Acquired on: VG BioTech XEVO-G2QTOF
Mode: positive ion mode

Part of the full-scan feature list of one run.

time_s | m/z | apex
51 | 386.717 | 6.5e2
52 | 335.861 | 9.2e2
52 | 309.060 | 6.4e2
52 | 397.857 | 5.3e2
52 | 516.997 | 3.6e2
52 | 517.006 | 5.5e2
52 | 296.067 | 9.1e2
52 | 310.809 | 6.3e2
52 | 186.017 | 9.7e2
52 | 298.993 | 5.6e2
52 | 304.149 | 1.0e3
52 | 120.065 | 5.2e2
52 | 394.984 | 5.2e2
52 | 279.049 | 5.4e2
53 | 335.077 | 4.0e2
53 | 116.034 | 4.6e2
53 | 324.008 | 4.1e2
53 | 343.120 | 3.7e2
53 | 285.018 | 4.9e2
53 | 305.964 | 3.5e2
53 | 259.117 | 4.5e2
53 | 134.082 | 4.3e2
53 | 357.026 | 7.5e2
53 | 256.126 | 4.7e2
53 | 310.812 | 3.5e2
53 | 382.080 | 6.4e2
53 | 414.050 | 5.9e2
54 | 285.014 | 9.1e2
54 | 173.024 | 4.7e2
54 | 143.082 | 7.1e2
54 | 221.026 | 6.6e2
54 | 250.043 | 3.7e2
54 | 221.031 | 5.9e2
54 | 220.031 | 7.2e2
54 | 323.976 | 4.6e2
54 | 251.035 | 3.6e2
54 | 270.964 | 3.6e2
54 | 97.028 | 8.2e2
54 | 233.981 | 6.2e2
54 | 325.113 | 3.6e2
54 | 513.029 | 3.5e2
54 | 369.906 | 7.5e2
54 | 305.962 | 7.4e2
54 | 174.074 | 5.5e2
54 | 335.070 | 3.4e2
55 | 331.953 | 6.1e2
55 | 305.967 | 9.5e2
55 | 114.972 | 4.3e2
55 | 313.938 | 4.2e2
55 | 215.969 | 3.5e2
55 | 173.020 | 8.1e2
55 | 130.966 | 5.9e2
55 | 332.959 | 4.0e2
55 | 158.961 | 4.0e2
55 | 323.980 | 6.8e2
55 | 128.951 | 4.7e2
55 | 353.082 | 8.3e2
55 | 353.076 | 5.9e2
55 | 369.901 | 3.9e2
55 | 293.062 | 4.2e2
55 | 141.958 | 4.1e2
56 | 286.093 | 7.5e2
56 | 70.065 | 5.2e2
56 | 517.008 | 4.0e2
56 | 323.070 | 8.4e2
56 | 186.075 | 5.7e2
56 | 433.015 | 3.7e2
56 | 351.074 | 3.6e2
56 | 458.192 | 7.8e2
56 | 307.102 | 5.5e2
56 | 166.086 | 5.3e2
56 | 353.083 | 4.9e2
56 | 805.170 | 4.5e2
56 | 456.058 | 3.5e2
56 | 306.004 | 9.7e2
56 | 545.138 | 5.9e2
56 | 143.032 | 4.5e2
56 | 279.047 | 8.4e2
56 | 225.016 | 5.9e2
56 | 739.156 | 9.3e2
56 | 271.081 | 7.6e2
56 | 326.116 | 7.2e2
56 | 836.137 | 6.7e2
56 | 486.030 | 6.0e2
56 | 545.128 | 5.6e2
56 | 378.022 | 4.9e2
56 | 874.074 | 3.9e2
56 | 738.167 | 9.4e2
56 | 139.039 | 9.4e2
56 | 836.125 | 7.7e2
56 | 476.160 | 6.0e2
56 | 370.080 | 5.9e2
56 | 712.196 | 5.4e2
56 | 219.097 | 3.5e2
57 | 541.141 | 1.0e3
57 | 174.039 | 9.4e2
57 | 378.027 | 4.6e2
57 | 361.142 | 4.6e2
57 | 247.069 | 3.7e2
57 | 686.244 | 3.6e2
57 | 525.167 | 8.5e2
57 | 147.065 | 7.3e2
57 | 705.195 | 7.1e2
57 | 276.996 | 6.5e2
57 | 133.141 | 5.3e2
57 | 686.261 | 4.0e2
57 | 253.071 | 4.0e2
57 | 900.220 | 3.9e2
57 | 455.110 | 3.6e2
57 | 363.067 | 7.7e2
57 | 95.049 | 4.7e2
57 | 181.053 | 4.3e2
57 | 136.076 | 4.0e2
57 | 487.165 | 3.8e2
57 | 674.068 | 3.7e2
57 | 177.039 | 7.8e2
57 | 141.018 | 5.5e2
57 | 505.177 | 5.2e2
57 | 712.705 | 3.7e2
57 | 900.187 | 3.5e2
57 | 544.136 | 9.9e2
57 | 723.199 | 7.0e2
57 | 158.117 | 3.9e2
57 | 189.039 | 1.0e3
57 | 723.211 | 5.5e2
57 | 482.108 | 5.0e2
57 | 332.130 | 4.8e2
57 | 836.111 | 4.3e2
57 | 131.033 | 3.8e2
57 | 146.117 | 3.8e2
57 | 251.142 | 3.6e2
57 | 272.112 | 3.6e2
57 | 229.154 | 7.7e2
57 | 397.046 | 5.8e2
57 | 186.112 | 5.0e2
57 | 175.022 | 4.6e2
57 | 838.144 | 3.6e2
57 | 129.018 | 7.0e2
57 | 337.089 | 6.0e2
57 | 525.665 | 5.3e2
57 | 199.062 | 3.8e2
58 | 98.984 | 9.5e2
58 | 190.107 | 8.3e2
58 | 384.082 | 8.2e2
58 | 344.131 | 7.1e2
58 | 241.157 | 6.2e2
58 | 143.034 | 5.8e2
58 | 259.081 | 4.2e2
58 | 696.226 | 3.6e2
58 | 664.108 | 3.5e2
58 | 166.088 | 3.5e2
58 | 332.138 | 6.6e2
58 | 900.206 | 4.3e2
58 | 131.126 | 4.0e2
58 | 174.076 | 9.9e2
58 | 541.146 | 6.4e2
58 | 310.087 | 5.8e2
58 | 463.065 | 4.6e2
58 | 523.190 | 4.3e2
58 | 277.971 | 3.9e2
58 | 836.122 | 5.5e2
58 | 441.102 | 5.1e2
58 | 233.982 | 4.1e2
58 | 307.090 | 7.5e2
58 | 133.142 | 6.3e2
58 | 181.050 | 4.4e2
58 | 136.063 | 3.9e2
58 | 137.059 | 3.6e2
58 | 307.074 | 3.6e2
58 | 577.104 | 3.6e2
58 | 233.059 | 8.3e2
58 | 354.107 | 8.1e2
58 | 370.084 | 5.5e2
58 | 365.109 | 3.8e2
58 | 307.083 | 8.2e2
58 | 324.008 | 5.9e2
58 | 494.008 | 3.9e2
58 | 805.163 | 5.9e2
58 | 206.102 | 5.2e2
58 | 146.053 | 4.5e2
58 | 837.116 | 5.3e2
58 | 230.987 | 3.5e2
59 | 162.021 | 6.5e2
59 | 157.026 | 4.1e2
59 | 101.023 | 5.6e2
59 | 461.204 | 4.4e2
59 | 544.129 | 3.9e2
59 | 273.084 | 3.7e2
59 | 129.056 | 3.6e2
59 | 837.127 | 9.0e2
59 | 397.047 | 5.2e2
59 | 368.003 | 5.1e2
59 | 346.045 | 4.3e2
59 | 324.013 | 6.3e2
59 | 291.012 | 4.2e2
59 | 405.014 | 4.2e2
59 | 277.934 | 7.3e2
59 | 157.021 | 4.3e2
59 | 805.193 | 3.6e2
59 | 129.020 | 3.5e2
